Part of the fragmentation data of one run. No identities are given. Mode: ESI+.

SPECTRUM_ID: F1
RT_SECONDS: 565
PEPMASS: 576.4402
m/z, rel. int.
226.1208, 5
272.1275, 12
335.1670, 6
574.4761, 7
576.4409, 100
//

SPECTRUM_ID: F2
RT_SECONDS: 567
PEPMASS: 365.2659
m/z, rel. int.
363.2820, 5
365.2653, 100
//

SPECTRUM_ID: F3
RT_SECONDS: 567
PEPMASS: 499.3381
m/z, rel. int.
140.0678, 20
496.4103, 14
497.4106, 9
499.3380, 100
//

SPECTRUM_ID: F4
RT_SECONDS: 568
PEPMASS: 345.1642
m/z, rel. int.
95.0850, 5
145.0078, 7
158.0141, 5
159.0247, 12
163.0146, 7
173.0369, 5
187.0486, 6
243.0986, 6
279.2344, 6
297.1631, 28
299.1604, 17
325.1587, 9
343.1691, 100
345.1676, 59
//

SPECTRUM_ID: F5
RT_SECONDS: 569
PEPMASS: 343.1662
m/z, rel. int.
145.0054, 7
149.0015, 14
159.0227, 7
173.0359, 5
187.0536, 5
213.0728, 6
241.1015, 7
242.1034, 5
257.1136, 6
297.1666, 32
299.1642, 11
325.1584, 21
327.1572, 9
343.1684, 100
//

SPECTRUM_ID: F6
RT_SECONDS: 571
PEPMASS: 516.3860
m/z, rel. int.
102.0955, 4
108.0855, 4
130.0848, 9
182.0975, 6
194.1008, 7
228.1039, 15
230.0940, 4
240.1065, 24
242.1071, 5
470.3856, 7
474.2362, 6
516.3874, 100
//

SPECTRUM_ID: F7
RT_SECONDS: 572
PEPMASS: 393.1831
m/z, rel. int.
157.0059, 5
157.1028, 4
158.9868, 8
162.9817, 6
171.0271, 5
184.9999, 7
199.0528, 6
251.0839, 5
293.1047, 7
345.1651, 4
347.1763, 7
348.1805, 4
350.1837, 4
393.1850, 100
//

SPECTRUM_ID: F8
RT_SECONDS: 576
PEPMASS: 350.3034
m/z, rel. int.
309.0864, 5
350.3026, 100
//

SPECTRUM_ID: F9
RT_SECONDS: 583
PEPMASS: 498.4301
m/z, rel. int.
147.1156, 2
164.1458, 7
176.1423, 9
197.1276, 2
210.1490, 13
211.1555, 2
222.1513, 10
223.1504, 4
236.1629, 2
452.4213, 3
495.5583, 2
496.4134, 3
496.5706, 2
498.4301, 100
//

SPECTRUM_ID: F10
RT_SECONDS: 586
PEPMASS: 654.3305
m/z, rel. int.
147.1159, 7
337.0254, 35
338.0261, 6
339.2850, 18
393.0860, 33
394.0875, 5
469.1172, 7
525.1783, 22
526.1867, 10
581.2432, 37
582.2437, 17
637.3051, 100
638.3063, 41
639.3109, 7
//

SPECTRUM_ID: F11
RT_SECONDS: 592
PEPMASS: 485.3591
m/z, rel. int.
196.1343, 7
328.2120, 5
482.5378, 6
483.2684, 10
483.5309, 7
485.3606, 100
//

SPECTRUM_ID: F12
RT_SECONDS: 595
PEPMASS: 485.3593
m/z, rel. int.
482.5318, 7
483.3583, 5
483.4174, 4
483.5309, 8
485.3587, 100
//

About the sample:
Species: Homo sapiens
Instrument: maXis
Study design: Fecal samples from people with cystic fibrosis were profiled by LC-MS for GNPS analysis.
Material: feces
Clinical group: cystic fibrosis
Data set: CF Fecal study
Tags: cystic fibrosis, fecal
Accession: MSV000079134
